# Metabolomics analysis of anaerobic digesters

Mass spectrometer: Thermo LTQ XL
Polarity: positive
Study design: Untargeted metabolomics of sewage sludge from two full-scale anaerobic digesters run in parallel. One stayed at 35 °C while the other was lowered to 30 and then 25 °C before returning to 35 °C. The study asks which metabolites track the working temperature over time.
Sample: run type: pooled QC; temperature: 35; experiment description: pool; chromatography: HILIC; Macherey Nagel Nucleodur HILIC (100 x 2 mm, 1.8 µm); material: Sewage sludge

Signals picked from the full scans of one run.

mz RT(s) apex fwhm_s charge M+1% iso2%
182.948 314 2.0e4 4 - - -
145.097 314 1.3e4 44 - - -
198.922 314 1.2e4 24 - - -
145.985 314 1.0e4 45 - - -
391.284 314 9.3e3 81 - - -
228.195 314 8.5e3 40 - - -
112.895 314 7.9e3 21 - - -
60.044 315 3.7e5 13 1 2 -
269.080 315 4.8e4 64 - - -
274.267 315 3.3e4 17 - - -
286.106 315 1.6e4 27 - - -
286.122 315 1.4e4 18 - - -
258.242 315 1.3e4 62 - - -
74.096 316 4.8e4 14 - - -
515.243 316 3.6e4 12 1 28 -
166.072 316 1.6e4 32 - - -
284.221 316 1.0e4 34 - - -
81.044 316 8.8e3 12 - - -
199.188 316 8.5e3 20 - - -
144.982 317 3.3e5 9 - - -
276.280 317 2.4e4 40 - - -
181.028 318 1.6e4 17 - - -
200.902 319 1.9e4 26 - - -
286.120 319 1.7e4 36 - - -
144.982 320 3.6e5 6 - - -
146.980 320 1.2e5 56 - - -
114.091 320 1.2e4 14 - - -
307.036 320 1.1e4 40 - - -
590.425 320 1.1e4 11 - - -
371.298 320 9.6e3 59 - - -
164.110 321 3.6e5 28 - - -
433.283 321 8.4e3 45 - - -
118.086 321 2.6e4 42 - - -
386.238 321 2.2e4 44 - - -
103.955 321 1.2e4 16 - - -
210.079 321 9.0e3 8 - - -
164.110 323 3.9e5 4 - - -
64.015 323 2.8e5 11 - - -
104.992 323 1.0e4 12 - - -
300.965 323 8.8e3 19 - - -
69.044 324 2.1e5 38 - - -
131.081 324 9.5e3 40 - - -
59.060 325 3.6e5 6 - - -
60.044 325 3.1e5 10 - - -
83.060 325 2.9e4 41 - - -
404.248 325 1.4e4 45 - - -
274.259 325 1.1e4 16 - - -
112.047 327 1.6e4 13 - - -
64.015 328 2.8e5 10 - - -
503.377 329 9.6e3 28 - - -
274.289 329 9.4e3 7 - - -
152.056 330 4.0e5 6 - - -
59.060 330 3.9e5 6 - - -
111.066 330 3.8e4 42 - - -
307.036 331 8.8e3 15 - - -
228.196 331 8.0e3 18 - - -
268.096 331 1.4e4 13 - - -
288.117 331 1.2e4 20 - - -
397.295 331 1.2e4 46 - - -
274.284 331 9.6e3 25 - - -
274.261 331 8.7e3 13 - - -
81.988 332 5.1e4 71 - - -
274.281 332 2.9e4 10 - - -
286.108 332 1.8e4 8 - - -
286.106 332 1.3e4 22 - - -
390.036 332 1.0e4 31 - - -
60.044 333 3.2e5 5 1 1 -
415.324 333 1.1e4 5 - - -
144.982 334 3.5e5 19 - - -
274.279 334 2.5e4 8 - - -
113.070 334 1.4e4 44 - - -
274.287 334 9.9e3 36 - - -
210.079 334 8.3e3 20 - - -
432.280 336 5.4e4 27 1 22 -
235.913 336 1.7e4 31 - - -
294.154 336 1.5e4 8 - - -
228.104 336 1.2e4 7 - - -
113.047 336 1.2e4 14 - - -
126.066 336 1.0e4 34 - - -
205.118 336 9.9e3 12 - - -
242.284 336 9.7e3 17 - - -
287.117 337 1.0e5 71 1 10 8
233.915 337 2.1e4 26 - - -
331.046 337 1.2e4 15 - - -
228.092 337 1.1e4 15 - - -
453.209 337 1.1e4 19 - - -
60.044 338 3.1e5 8 - - -
326.066 338 1.2e4 9 - - -
267.057 338 1.0e4 14 - - -
195.122 338 9.1e3 10 - - -
182.948 339 1.8e4 6 - - -
80.993 339 1.3e4 20 - - -
274.261 339 8.4e3 7 - - -
315.084 339 8.2e3 19 - - -
181.028 340 2.9e4 5 - - -
268.097 340 2.1e4 21 - - -
388.254 340 8.2e3 28 - - -
251.069 341 1.7e4 12 - - -
242.113 341 8.7e3 14 - - -
64.015 341 2.6e5 16 - - -
513.203 341 5.6e4 26 - - -
325.073 341 1.1e4 34 - - -
333.044 341 9.0e3 18 - - -
515.200 341 8.2e3 6 - - -
60.044 342 3.0e5 7 - - -
168.933 342 1.3e4 9 - - -
114.066 342 8.4e3 14 - - -
553.208 343 2.5e4 7 - - -
263.010 343 1.3e4 14 - - -
103.955 344 1.0e4 11 - - -
269.100 344 1.0e4 10 - - -
339.141 345 7.2e4 16 1 12 -
274.268 345 1.3e4 14 - - -
286.107 345 1.2e4 11 - - -
268.108 345 1.0e4 10 - - -
268.052 345 8.2e3 24 - - -
165.109 346 1.9e4 22 - - -
99.055 346 8.8e3 27 - - -
553.209 347 2.3e4 15 - - -
496.197 347 1.2e4 24 - - -
514.207 348 1.1e4 27 - - -
229.101 349 1.2e5 29 1 8 -
287.117 349 7.4e4 13 - - -
379.147 349 2.7e4 27 - - -
319.303 349 1.8e4 14 - - -
152.054 349 1.8e4 13 - - -
228.093 349 1.7e4 13 - - -
228.102 349 1.3e4 29 - - -
228.104 349 1.1e4 19 - - -
286.123 349 1.1e4 13 - - -
251.069 349 8.7e3 27 - - -
140.001 350 2.3e4 21 - - -
112.054 350 1.9e4 15 - - -
378.321 350 1.2e4 25 - - -
373.050 350 1.2e4 13 - - -
113.047 350 1.7e4 18 - - -
364.091 350 7.9e3 18 - - -
318.300 351 8.4e4 26 - - -
448.274 351 1.7e4 37 1 24 -
317.030 351 1.0e4 12 - - -
149.022 351 7.9e3 10 - - -
371.052 353 2.0e4 21 - - -
246.243 353 1.6e4 14 - - -
435.250 353 1.1e4 15 - - -
260.934 353 9.4e3 11 - - -
60.063 353 9.4e3 34 - - -
152.959 354 2.5e4 12 - - -
96.921 354 1.2e4 31 - - -
112.055 354 1.1e4 22 - - -
550.628 354 1.1e4 5 - - -
229.095 354 1.0e4 26 - - -
176.139 354 8.1e3 12 - - -
266.053 355 9.1e4 31 1 13 -
495.194 355 5.9e4 26 - - -
104.992 355 3.2e4 5 - - -
83.060 355 1.6e4 10 - - -
228.092 355 1.1e4 8 - - -
364.306 355 1.1e4 18 - - -
244.263 355 9.7e3 19 - - -
162.946 355 9.5e3 14 - - -
330.336 355 8.4e3 19 - - -
250.080 355 8.1e3 26 - - -
522.597 356 9.2e3 11 - - -
373.050 356 8.9e3 16 - - -
430.264 357 1.7e4 37 - - -
124.086 358 1.7e4 45 - - -
394.353 358 8.6e3 23 - - -
269.107 359 4.1e4 39 - - -
469.203 359 9.4e3 24 - - -
60.044 360 2.5e5 5 - - -
286.150 360 3.2e4 19 - - -
166.974 360 1.3e4 7 - - -
105.042 360 9.3e3 65 - - -
168.933 360 8.8e3 11 - - -
254.175 360 3.5e4 15 - - -
245.096 360 1.5e4 24 - - -
153.053 360 1.4e4 8 - - -
472.186 360 8.8e3 25 - - -
103.955 360 8.3e3 6 - - -
112.895 361 2.4e4 15 - - -
104.992 361 2.3e4 18 - - -
455.350 362 3.8e4 23 - - -
453.327 362 1.6e4 14 1 44 -
114.893 362 1.0e4 23 - - -
498.400 363 2.4e4 18 - - -
190.012 363 2.0e4 25 - - -
497.235 363 1.9e4 22 - - -
535.200 363 9.2e3 28 - - -
529.198 363 8.6e3 10 - - -
590.424 365 9.7e3 28 - - -
325.072 365 9.7e3 22 - - -
244.264 365 8.4e3 15 - - -
287.116 366 4.5e4 16 1 19 -
471.182 366 3.9e4 28 - - -
112.895 366 2.0e4 12 - - -
499.404 366 8.8e3 24 - - -
60.044 368 2.3e5 5 - - -
511.395 368 1.5e5 15 - - -
453.332 368 3.0e4 11 - - -
360.223 368 2.4e4 22 - - -
363.141 368 1.6e4 27 - - -
152.054 368 1.5e4 11 - - -
459.350 368 1.5e4 36 - - -
511.188 368 1.3e4 15 - - -
453.360 368 1.2e4 14 - - -
199.180 368 1.0e4 18 - - -
120.966 368 9.9e3 11 - - -
183.062 368 9.7e3 22 - - -
286.120 368 9.5e3 5 - - -
512.414 368 8.1e3 17 - - -
306.060 369 1.5e5 26 1 10 -
476.305 369 6.1e4 21 - - -
326.157 369 1.3e4 13 - - -
164.106 369 9.7e3 24 - - -
96.921 369 9.2e3 20 - - -
326.378 369 9.2e4 10 1 21 -
342.212 371 4.3e4 32 - - -
165.109 371 2.7e4 5 - - -
546.399 371 2.1e4 9 - - -
152.959 371 1.0e4 6 - - -
290.085 371 1.0e4 25 - - -
512.399 372 3.8e4 18 - - -
477.308 372 1.6e4 17 - - -
269.100 372 1.2e4 27 - - -
60.044 373 2.9e5 7 - - -
101.071 374 2.6e5 11 - - -
111.066 374 2.4e4 16 - - -
83.060 374 2.0e4 15 - - -
60.044 375 2.8e5 6 - - -
244.092 375 1.7e5 31 - - -
74.096 375 5.0e4 87 - - -
120.966 375 1.7e4 34 - - -
487.177 375 1.3e4 11 - - -
493.305 375 1.2e4 13 - - -
495.219 375 9.6e3 16 - - -
137.045 375 9.5e3 7 - - -
286.310 376 1.3e4 15 - - -
81.988 376 9.9e3 5 - - -
164.106 376 9.6e3 11 - - -
282.048 378 1.7e4 27 - - -
381.152 378 1.6e4 22 - - -
388.254 378 8.4e3 19 - - -
332.331 379 2.7e4 12 1 28 -
113.071 379 1.0e4 8 - - -
292.275 379 9.0e3 6 - - -
286.120 379 8.6e3 5 - - -
260.221 379 8.1e3 11 - - -
303.308 379 9.6e3 12 - - -
408.331 379 8.4e3 17 - - -
356.388 380 1.8e4 8 - - -
270.315 380 1.7e4 10 - - -
230.248 381 9.0e4 24 1 16 -
165.109 381 3.2e4 13 - - -
302.268 381 1.5e4 14 - - -
82.052 381 9.5e3 22 - - -
406.202 382 8.2e4 42 1 32 -
287.116 382 4.3e4 16 - - -
288.289 382 7.9e3 4 - - -
304.299 383 2.1e5 8 1 19 -
474.290 383 1.7e4 26 - - -
334.295 383 8.4e3 14 - - -
60.044 384 2.9e5 13 - - -
274.258 384 4.3e4 8 - - -
64.015 385 4.2e4 4 - - -
83.060 385 1.8e4 13 - - -
275.269 385 1.7e4 5 - - -
223.074 385 9.6e3 27 - - -
274.263 386 3.4e4 5 - - -
391.353 386 9.6e3 12 - - -
274.283 387 8.1e4 13 - - -
274.208 387 3.1e4 13 - - -
274.295 387 3.0e4 6 - - -
274.339 387 2.8e4 12 - - -
274.250 387 2.3e4 14 - - -
274.255 387 2.3e4 4 - - -
286.118 387 1.4e4 19 - - -
274.309 387 1.2e4 17 - - -
274.238 388 1.8e4 16 - - -
212.118 388 1.2e4 15 - - -
274.311 388 1.1e4 6 - - -
274.233 388 1.1e4 12 - - -
274.289 389 4.7e4 12 1 17 -
274.279 389 1.7e5 20 - - -
274.266 389 1.0e5 13 - - -
274.292 389 2.3e4 17 - - -
112.895 389 1.9e4 18 - - -
111.066 389 1.6e4 11 - - -
164.113 389 1.1e4 8 - - -
300.289 390 2.0e5 9 1 19 -
358.342 390 5.4e4 11 1 30 -
274.286 390 4.9e4 21 1 16 -
274.259 390 4.7e4 10 - - -
275.271 390 4.2e4 13 - - -
274.142 390 2.6e4 22 - - -
262.237 391 1.2e4 16 - - -
277.280 391 8.9e3 6 - - -
101.071 392 3.6e5 13 - - -
541.261 393 2.4e4 10 - - -
242.237 393 8.5e3 22 - - -
520.331 394 6.1e4 29 1 33 -
274.266 395 1.1e5 7 - - -
368.425 395 6.8e4 9 1 23 -
165.109 395 2.5e4 15 - - -
112.888 395 1.4e4 22 - - -
503.376 395 1.3e4 43 - - -
207.159 395 1.1e4 34 - - -
526.430 395 8.4e3 12 - - -
284.098 396 1.5e5 24 1 10 -
322.054 396 3.3e4 26 - - -
274.297 396 2.2e4 22 - - -
340.393 396 1.1e4 10 - - -
272.258 397 1.5e5 12 1 12 -
330.311 397 5.6e4 10 - - -
286.273 397 3.1e4 12 - - -
320.307 397 1.4e4 14 - - -
274.338 397 1.0e4 5 - - -
260.222 397 1.0e4 33 - - -
260.258 397 8.7e3 17 - - -
267.172 397 7.9e3 7 - - -
318.279 397 1.3e4 14 - - -
199.180 397 9.7e3 29 - - -
342.373 397 8.2e3 11 - - -
287.116 398 4.5e4 14 - - -
274.248 398 1.8e4 13 - - -
258.242 399 1.7e5 10 1 11 -
275.271 400 3.5e4 10 - - -
556.405 400 1.7e4 13 2 96 -
274.208 400 9.6e3 7 - - -
312.362 400 8.8e3 10 - - -
243.287 401 2.4e4 24 - - -
498.864 401 9.8e3 10 - - -
373.350 401 9.0e3 7 - - -
557.256 401 8.5e3 15 - - -
246.242 402 1.0e5 14 1 15 -
165.109 402 3.8e4 5 - - -
358.367 402 2.3e4 22 - - -
585.425 402 2.2e4 9 2 71 -
316.296 402 1.9e4 8 - - -
614.446 402 1.5e4 13 - - -
643.469 402 1.4e4 11 - - -
275.284 402 1.1e4 14 - - -
672.489 402 8.8e3 10 - - -
64.015 403 4.5e4 22 - - -
274.261 403 3.6e4 8 - - -
284.331 403 3.2e4 12 - - -
527.384 403 2.1e4 15 2 57 -
111.066 403 1.7e4 13 - - -
438.379 403 1.4e4 16 - - -
331.340 403 1.1e4 15 - - -
398.003 403 9.0e3 10 - - -
310.347 403 8.0e3 5 - - -
539.246 403 8.0e3 17 - - -
60.044 404 3.0e5 7 - - -
498.363 404 1.8e4 15 - - -
518.316 404 1.7e4 20 - - -
303.308 404 8.2e3 33 - - -
614.949 405 1.2e4 15 - - -
313.154 405 1.1e4 14 - - -
242.284 406 1.5e5 36 - - -
165.109 406 3.1e4 4 - - -
155.154 406 8.1e3 4 - - -
362.326 406 3.1e4 15 1 27 -
275.271 406 1.9e4 6 - - -
274.291 406 1.6e4 8 - - -
170.128 406 8.9e3 12 - - -
536.326 407 2.5e4 14 - - -
274.286 407 1.4e4 5 - - -
256.300 407 1.2e4 8 - - -
79.989 409 2.7e5 11 - - -
118.086 409 5.2e4 30 - - -
356.352 410 2.2e4 35 - - -
164.106 410 2.2e4 15 - - -
320.294 410 1.8e4 15 - - -
565.360 410 1.7e4 13 - - -
325.227 410 1.5e4 10 - - -
101.069 410 8.5e3 18 - - -
60.044 411 3.7e5 15 - - -
302.305 411 4.7e4 34 - - -
328.321 411 3.5e4 30 - - -
429.318 411 2.4e4 16 - - -
371.265 411 1.6e4 16 - - -
409.221 411 1.5e4 13 - - -
164.113 411 1.5e4 13 - - -
225.054 411 8.8e3 11 - - -
264.196 411 7.9e3 9 - - -
228.268 412 4.4e4 9 - - -
214.252 412 4.4e4 9 - - -
330.336 412 3.6e4 31 - - -
564.358 413 5.8e4 12 - - -
247.209 413 1.5e4 26 - - -
314.269 413 9.9e3 10 - - -
267.172 413 9.3e3 7 - - -
372.347 415 3.1e4 29 - - -
288.117 415 8.3e3 14 - - -
218.211 415 5.7e4 14 1 12 -
585.287 415 1.8e4 22 - - -
230.247 416 3.8e5 3 - - -
123.091 416 1.9e5 18 - - -
176.139 416 2.0e4 22 - - -
278.211 416 1.5e4 6 - - -
